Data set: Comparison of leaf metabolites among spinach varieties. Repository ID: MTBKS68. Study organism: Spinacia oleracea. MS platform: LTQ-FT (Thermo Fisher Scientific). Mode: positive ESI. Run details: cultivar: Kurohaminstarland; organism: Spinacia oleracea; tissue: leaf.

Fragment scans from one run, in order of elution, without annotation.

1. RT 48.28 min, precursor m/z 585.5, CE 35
335.4 6
461.3 9
475.3 30
483.2 7
493.4 53
501.4 8
511.3 26
515.3 7
529.4 8
567.5 100

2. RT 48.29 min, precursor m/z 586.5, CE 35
475.4 12
476.4 19
493.4 33
494.4 45
511.3 13
512.4 19
530.4 7
550.5 6
567.4 51
568.4 100

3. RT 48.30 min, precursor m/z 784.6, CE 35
502.2 100
504.3 93
520.3 81
522.4 29
589.8 10
601.4 37
643.6 10

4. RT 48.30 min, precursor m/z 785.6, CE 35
317.5 32
360.4 12
484.9 12
502.4 100
503.4 29
504.4 14
505.5 18
520.3 39
521.4 68
522.5 20

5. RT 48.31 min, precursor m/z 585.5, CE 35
461.4 10
475.3 25
487.4 7
493.4 51
501.4 8
511.5 27
515.3 9
529.5 6
549.4 6
567.4 100

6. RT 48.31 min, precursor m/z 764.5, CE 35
335.1 5
567.3 16
585.5 100
595.5 46
623.5 16
729.2 9

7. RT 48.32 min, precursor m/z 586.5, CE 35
475.4 8
476.3 20
488.4 9
493.4 23
494.4 45
511.3 10
512.5 15
550.4 9
567.4 31
568.4 100

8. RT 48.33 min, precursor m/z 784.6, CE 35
335.4 6
387.4 15
446.6 8
502.5 65
504.4 100
520.4 65
521.7 17
522.7 10
601.4 4

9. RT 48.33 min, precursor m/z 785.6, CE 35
484.7 22
502.4 73
503.5 54
504.4 100
505.1 51
519.0 28
520.2 69
522.3 59
553.3 27
644.7 17

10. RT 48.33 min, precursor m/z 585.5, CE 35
335.4 8
395.4 8
461.4 6
475.4 21
487.3 10
493.3 50
501.3 6
511.3 20
515.2 10
567.4 100

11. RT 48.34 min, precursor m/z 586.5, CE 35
462.3 5
475.4 8
476.3 21
493.3 13
494.4 41
512.5 19
516.2 9
550.0 5
567.4 22
568.5 100

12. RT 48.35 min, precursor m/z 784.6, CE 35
502.5 100
504.4 70
520.2 39
522.1 95
575.5 14
601.4 9
643.5 9

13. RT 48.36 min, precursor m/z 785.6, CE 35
288.9 32
444.4 24
469.0 40
502.1 23
503.0 72
504.3 50
505.2 21
522.3 100
530.7 22
602.6 27

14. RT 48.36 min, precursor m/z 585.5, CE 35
335.3 7
337.2 7
461.4 9
475.4 26
487.3 7
493.4 55
511.3 24
515.4 8
549.4 8
567.4 100

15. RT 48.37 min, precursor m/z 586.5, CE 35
475.4 7
476.5 23
488.4 7
493.5 21
494.5 48
511.5 8
512.5 15
530.5 9
567.5 25
568.4 100

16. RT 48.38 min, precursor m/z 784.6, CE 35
448.6 9
502.3 64
504.2 99
508.4 59
520.4 100
522.2 13
601.7 27

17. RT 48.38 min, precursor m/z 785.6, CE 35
469.2 20
475.8 16
502.4 31
503.3 18
504.4 87
505.4 100
520.2 69
521.3 33
522.4 61
654.4 18

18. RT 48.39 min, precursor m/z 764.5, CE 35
335.2 7
493.5 4
567.4 18
584.7 7
585.4 100
595.5 70
623.3 21
729.4 11

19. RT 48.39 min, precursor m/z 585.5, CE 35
447.3 8
461.2 8
475.4 28
487.5 13
493.4 55
501.3 8
511.5 22
515.3 9
549.5 11
567.4 100

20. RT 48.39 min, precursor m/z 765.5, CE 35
337.3 11
567.4 14
568.4 9
585.4 81
586.4 100
595.4 80
596.4 80
623.3 12
624.3 31
729.9 9

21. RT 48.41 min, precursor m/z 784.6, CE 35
502.2 99
502.8 8
504.4 77
520.5 66
522.4 100
601.3 28
643.9 15
646.0 35

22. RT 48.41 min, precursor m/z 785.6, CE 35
469.3 15
502.4 85
503.3 43
504.4 99
505.6 58
520.2 100
521.2 34
522.5 54
601.6 17
643.8 17

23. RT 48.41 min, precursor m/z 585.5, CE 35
213.3 7
461.3 9
473.4 8
475.4 32
487.3 8
493.4 61
501.4 10
511.4 23
515.5 8
567.3 100

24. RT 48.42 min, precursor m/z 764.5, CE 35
335.2 5
567.4 11
585.4 100
595.4 66
623.4 16
729.2 10

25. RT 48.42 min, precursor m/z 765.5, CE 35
567.3 16
568.6 17
585.3 79
586.5 100
595.4 72
596.4 94
623.3 16
624.4 35
729.1 13
730.3 22

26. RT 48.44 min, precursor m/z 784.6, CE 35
307.0 11
365.0 15
502.4 53
504.5 100
520.3 56
522.2 30
601.1 19
631.2 10

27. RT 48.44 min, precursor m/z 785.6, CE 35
359.4 45
497.0 17
502.3 76
503.4 16
504.2 87
505.4 54
520.4 100
521.2 16
522.4 47
523.4 20

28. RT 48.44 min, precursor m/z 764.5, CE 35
493.5 6
567.4 11
585.4 100
595.4 85
623.5 19
729.3 6

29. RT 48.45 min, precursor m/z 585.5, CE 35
309.2 8
335.3 7
461.2 7
473.4 6
475.3 22
487.4 9
493.5 45
501.4 6
511.4 26
567.4 100

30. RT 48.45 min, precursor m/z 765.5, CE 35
335.5 8
567.3 10
568.6 31
585.5 50
586.4 82
595.4 77
596.4 100
623.3 15
624.3 39
730.3 8

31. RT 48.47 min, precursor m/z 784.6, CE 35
443.3 10
469.2 17
502.6 92
504.3 100
520.5 70
522.3 79
601.3 40
644.0 32
645.8 11

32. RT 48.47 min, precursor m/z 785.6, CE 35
308.3 12
502.4 100
503.3 53
504.4 30
505.5 97
520.3 62
521.4 38
522.3 16
601.7 24
643.9 17

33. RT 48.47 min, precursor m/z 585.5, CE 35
395.4 9
461.4 8
475.3 25
487.3 11
493.3 51
511.4 23
515.4 9
529.4 9
549.4 8
567.4 100

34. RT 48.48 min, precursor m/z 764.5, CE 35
511.4 5
567.5 18
585.3 100
595.5 70
623.3 15
729.2 6
747.1 4

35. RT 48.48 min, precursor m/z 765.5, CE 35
568.0 19
585.4 55
586.4 69
595.3 60
595.9 21
596.5 100
623.4 18
624.5 18
730.1 8
750.5 6

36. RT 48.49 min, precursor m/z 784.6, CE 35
502.4 100
504.1 56
504.9 13
518.7 15
520.4 50
522.4 60
601.4 31

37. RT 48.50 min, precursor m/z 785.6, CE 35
469.2 29
502.2 34
503.3 25
504.6 100
505.5 21
523.3 20
602.5 36
615.8 48
644.2 25
646.4 18

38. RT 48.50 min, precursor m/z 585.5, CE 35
309.3 8
461.4 10
475.4 30
487.4 9
493.4 67
501.5 10
511.4 25
515.4 9
549.5 9
567.4 100

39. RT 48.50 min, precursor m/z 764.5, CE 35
335.3 6
567.5 20
585.5 100
595.4 83
623.4 26
729.1 7

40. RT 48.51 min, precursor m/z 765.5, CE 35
567.5 15
568.3 10
585.3 58
586.4 75
595.3 45
596.4 100
623.3 12
624.5 22
730.2 8
747.5 8

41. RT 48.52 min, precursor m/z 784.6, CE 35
502.5 48
504.2 100
504.9 12
520.2 76
521.7 8
522.5 33
601.3 15
643.7 27
741.6 10

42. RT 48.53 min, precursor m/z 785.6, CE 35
502.3 75
504.4 100
505.3 14
519.9 23
520.8 16
522.4 35
525.1 8
601.3 15
602.5 10
644.0 16

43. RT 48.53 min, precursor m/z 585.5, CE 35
461.3 9
475.3 25
489.3 8
493.4 62
501.4 8
511.4 26
515.4 8
529.4 9
549.4 8
567.4 100

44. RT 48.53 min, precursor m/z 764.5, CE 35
475.4 4
493.5 6
567.4 15
585.4 94
595.3 100
623.4 16
729.1 8

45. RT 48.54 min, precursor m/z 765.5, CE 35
494.1 5
585.2 39
586.4 67
595.4 55
596.4 100
613.8 5
623.3 11
624.4 12
729.6 4
747.6 5

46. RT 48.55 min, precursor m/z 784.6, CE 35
444.9 22
497.1 9
502.4 53
504.6 100
522.2 32
573.3 6
686.4 22

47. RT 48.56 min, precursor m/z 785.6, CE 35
303.2 17
343.4 26
502.2 92
503.2 26
504.4 100
520.2 42
521.6 45
522.8 28
601.9 19
644.1 19

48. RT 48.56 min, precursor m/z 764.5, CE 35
335.3 5
515.5 4
567.4 9
585.4 74
595.4 100
622.8 4
623.4 17
729.3 8

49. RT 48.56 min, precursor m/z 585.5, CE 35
335.3 7
475.4 22
487.4 10
493.4 60
501.5 8
511.5 22
515.3 8
529.4 12
549.4 9
567.4 100

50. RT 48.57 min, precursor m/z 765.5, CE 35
335.1 6
502.5 5
568.4 14
585.5 28
586.4 55
595.4 65
596.5 100
623.4 8
624.4 26
747.5 7

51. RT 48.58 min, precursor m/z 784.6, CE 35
335.1 17
374.2 6
469.4 16
502.4 100
504.5 58
520.2 25
522.0 35
601.5 10
684.3 16
766.3 7

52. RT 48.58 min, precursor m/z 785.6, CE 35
289.0 53
335.5 50
387.5 51
502.3 100
503.4 58
504.3 95
505.4 95
520.3 46
522.4 48
644.4 46

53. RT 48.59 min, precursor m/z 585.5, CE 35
355.5 6
461.4 8
475.3 29
487.4 6
493.4 48
501.5 7
511.4 20
529.4 9
549.3 8
567.4 100

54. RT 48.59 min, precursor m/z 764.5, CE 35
567.4 11
585.4 56
595.4 100
623.4 19
729.3 6

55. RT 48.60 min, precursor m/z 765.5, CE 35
494.7 6
496.9 5
568.4 13
585.4 15
586.3 49
595.3 43
596.3 100
623.4 14
624.3 22

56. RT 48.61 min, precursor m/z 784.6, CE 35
502.2 31
504.4 100
520.3 38
522.4 5
601.4 7
680.9 11

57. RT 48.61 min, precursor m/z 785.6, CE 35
352.4 18
502.4 100
503.4 36
504.3 55
505.4 46
519.4 32
520.6 29
522.6 25
601.4 23
645.0 22

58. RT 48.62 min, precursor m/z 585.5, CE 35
461.4 7
473.3 6
475.4 21
487.4 7
493.4 50
511.4 25
515.4 7
529.4 9
549.5 7
567.4 100

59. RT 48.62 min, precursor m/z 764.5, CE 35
337.3 5
567.5 12
585.5 82
595.5 100
622.6 5
623.4 19
729.3 7

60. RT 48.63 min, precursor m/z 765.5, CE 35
326.6 6
333.3 10
567.5 5
585.4 18
586.4 59
595.2 49
596.5 100
623.4 7
624.5 27
730.4 5

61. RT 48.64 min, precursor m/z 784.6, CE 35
337.3 5
489.3 4
502.4 100
504.5 68
511.5 17
520.3 84
522.3 32
601.8 16
643.5 19

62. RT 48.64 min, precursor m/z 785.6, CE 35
359.4 57
484.4 32
502.2 100
503.4 38
504.3 72
505.3 93
520.4 42
521.7 22
522.4 23
601.4 24

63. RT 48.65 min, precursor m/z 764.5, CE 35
335.3 8
567.4 6
585.3 38
595.4 100
623.5 14
729.3 6

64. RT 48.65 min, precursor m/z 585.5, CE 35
213.3 7
461.2 8
473.4 10
475.4 26
487.4 9
493.4 61
511.4 28
515.4 8
549.4 8
567.4 100

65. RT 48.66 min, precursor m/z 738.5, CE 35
597.4 100

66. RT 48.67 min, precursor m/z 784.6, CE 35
359.5 5
443.3 17
445.1 10
502.4 100
504.3 63
522.4 67
553.3 14
601.4 19
672.2 5
766.6 10

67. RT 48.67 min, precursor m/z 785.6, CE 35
502.5 100
503.6 15
504.5 37
519.0 17
520.5 35
521.5 20
522.5 28
523.4 14
553.3 22
644.2 13

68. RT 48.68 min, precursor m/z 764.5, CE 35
567.4 9
585.3 51
595.3 100
623.4 21
746.1 6

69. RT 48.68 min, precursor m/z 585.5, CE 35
461.3 11
473.3 8
475.3 21
487.3 9
493.3 46
501.4 7
511.4 26
515.4 8
549.4 10
567.5 100

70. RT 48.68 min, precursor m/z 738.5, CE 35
597.4 100

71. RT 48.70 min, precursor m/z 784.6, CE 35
317.2 6
397.2 13
445.2 10
502.3 100
504.2 71
520.2 63
522.3 49
601.2 18
643.2 12
645.8 5

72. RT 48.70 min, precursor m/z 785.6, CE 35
317.4 30
502.4 100
503.9 38
504.6 64
505.4 36
520.0 25
522.2 79
601.6 13
645.2 40
764.2 16

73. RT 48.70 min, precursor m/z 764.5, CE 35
335.3 9
567.4 9
585.4 45
595.3 100
623.4 19
746.4 4

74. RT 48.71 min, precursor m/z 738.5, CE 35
597.4 100

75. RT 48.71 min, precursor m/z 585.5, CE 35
337.3 7
475.3 22
487.4 9
489.4 6
493.3 58
501.4 6
511.3 26
529.5 8
549.4 9
567.4 100

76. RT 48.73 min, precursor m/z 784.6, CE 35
307.2 15
318.6 19
337.4 12
433.6 28
502.5 100
504.3 59
520.4 50
522.6 68
601.7 33

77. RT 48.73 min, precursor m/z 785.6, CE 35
389.0 35
472.2 29
502.4 41
503.4 22
504.4 100
505.3 44
506.9 20
522.5 21
551.4 22
585.6 23

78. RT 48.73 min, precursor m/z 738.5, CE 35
597.4 100

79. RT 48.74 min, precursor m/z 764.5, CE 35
567.4 7
585.3 16
595.3 100
623.4 18

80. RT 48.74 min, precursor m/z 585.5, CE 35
309.2 7
337.1 8
423.2 7
475.3 28
489.4 7
493.3 54
501.5 7
511.4 20
515.2 8
567.5 100

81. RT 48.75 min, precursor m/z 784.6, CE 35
320.2 15
502.3 100
504.3 62
601.5 45
631.3 12
643.9 18
744.3 21

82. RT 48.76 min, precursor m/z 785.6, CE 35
289.2 15
497.1 14
502.3 97
504.4 100
505.5 38
520.4 75
521.8 29
601.7 15
643.8 23
646.3 16

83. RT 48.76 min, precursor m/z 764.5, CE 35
567.4 6
585.5 46
595.4 100
623.4 19

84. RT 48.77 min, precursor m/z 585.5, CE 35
447.3 7
461.3 9
473.5 7
475.3 28
487.3 8
493.4 48
501.5 14
511.5 34
529.4 9
567.5 100

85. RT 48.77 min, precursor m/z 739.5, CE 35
597.5 50
598.4 100

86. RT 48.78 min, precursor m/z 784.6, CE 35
445.6 10
502.4 65
504.2 100
520.4 21
522.5 5
601.5 37
643.9 24

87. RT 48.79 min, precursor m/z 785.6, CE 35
502.3 68
503.3 33
504.4 100
505.2 50
519.8 45
520.5 35
522.2 34
554.1 24
601.8 20
644.9 24

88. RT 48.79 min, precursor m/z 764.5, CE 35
567.3 5
585.3 20
595.4 100
623.4 16
746.6 4

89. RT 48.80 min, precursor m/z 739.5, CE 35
597.4 46
598.5 100

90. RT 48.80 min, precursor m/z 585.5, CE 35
337.3 8
447.3 8
473.4 8
475.4 23
487.4 9
493.5 51
501.3 10
511.4 25
529.4 9
567.4 100

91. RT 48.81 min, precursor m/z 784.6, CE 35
413.3 13
445.2 12
501.4 23
502.3 100
504.5 42
520.3 68
522.2 94
601.5 24
643.5 48
766.5 58

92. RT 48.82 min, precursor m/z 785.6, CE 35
335.2 27
364.8 30
502.3 94
503.7 58
504.7 80
505.8 100
520.3 66
522.5 33
601.2 31
643.6 39

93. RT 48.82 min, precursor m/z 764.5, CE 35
567.5 7
585.3 31
595.3 100
623.5 17

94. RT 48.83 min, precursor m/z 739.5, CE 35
597.4 33
598.4 100

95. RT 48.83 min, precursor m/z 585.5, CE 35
309.3 7
395.3 7
461.5 8
475.4 17
487.4 12
493.5 57
511.5 22
515.4 7
529.3 12
567.4 100

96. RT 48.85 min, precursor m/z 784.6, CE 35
445.1 9
502.4 100
504.4 67
522.4 26
601.6 9

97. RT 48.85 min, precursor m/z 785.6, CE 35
319.5 29
502.5 49
503.5 88
504.3 100
505.2 36
520.6 36
521.2 29
523.3 46
535.2 48
643.8 70

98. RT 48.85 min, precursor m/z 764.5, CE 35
585.5 29
595.3 100
623.5 19

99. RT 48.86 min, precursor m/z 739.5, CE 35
597.4 41
598.5 100

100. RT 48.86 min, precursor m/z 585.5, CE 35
335.3 8
461.4 8
473.4 9
475.4 27
487.4 9
493.3 54
501.5 8
511.3 21
515.5 11
567.4 100

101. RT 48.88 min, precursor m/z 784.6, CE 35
259.5 20
502.3 68
503.7 39
504.6 100
520.5 72
522.5 52
573.7 15
601.5 26
672.6 18
740.2 46

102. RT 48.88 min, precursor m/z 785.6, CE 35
473.1 19
500.6 22
502.4 14
503.5 42
504.5 100
505.5 24
520.1 17
583.7 23
644.4 25
645.9 19

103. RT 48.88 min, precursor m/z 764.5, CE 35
585.4 17
595.4 100
623.4 13
729.1 4

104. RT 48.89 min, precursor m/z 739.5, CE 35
597.5 45
598.5 100

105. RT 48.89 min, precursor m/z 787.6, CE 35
267.1 25
502.3 53
505.6 62
506.9 67
508.4 44
614.1 33
638.4 25
646.2 100
647.3 32
743.3 27

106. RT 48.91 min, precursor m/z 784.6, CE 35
262.5 8
338.1 10
374.3 5
445.3 7
502.3 67
504.3 88
520.2 100
522.3 35
569.4 9
665.3 28

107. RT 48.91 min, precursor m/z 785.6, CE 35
317.3 31
364.7 33
502.4 100
503.4 100
504.4 99
505.7 37
520.4 62
522.5 71
523.5 35
644.7 81

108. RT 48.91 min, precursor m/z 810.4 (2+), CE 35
666.4 19
680.0 89
722.3 14
727.7 13
736.3 100
736.9 81
788.1 26
1065.4 14
1164.4 33
1165.5 16

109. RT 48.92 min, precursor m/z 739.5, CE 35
597.7 33
598.4 100

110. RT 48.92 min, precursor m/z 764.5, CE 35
585.4 17
595.4 100
623.4 15

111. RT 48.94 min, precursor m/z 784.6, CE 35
484.9 34
502.3 90
504.5 100
520.5 5
522.3 96
591.6 10
615.7 7
644.9 22
710.8 16
765.7 15

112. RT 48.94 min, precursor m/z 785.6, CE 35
502.4 36
503.3 38
504.4 100
505.3 14
506.4 12
520.3 38
521.3 10
522.5 17
646.1 16
660.2 11

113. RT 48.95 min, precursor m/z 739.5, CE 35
597.4 48
598.4 100

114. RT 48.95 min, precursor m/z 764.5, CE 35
585.3 16
595.4 100
623.3 9

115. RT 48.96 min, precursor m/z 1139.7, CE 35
1081.6 100
1121.6 34

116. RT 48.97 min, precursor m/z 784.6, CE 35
289.2 11
335.0 19
378.7 8
502.4 100
504.4 17
520.1 46
522.3 20
601.7 78

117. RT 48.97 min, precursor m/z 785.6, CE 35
245.3 20
335.3 58
373.3 47
502.5 40
504.2 100
520.3 31
525.2 24
603.0 30
643.6 60
645.0 51

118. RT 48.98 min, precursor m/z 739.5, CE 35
597.5 52
598.4 100
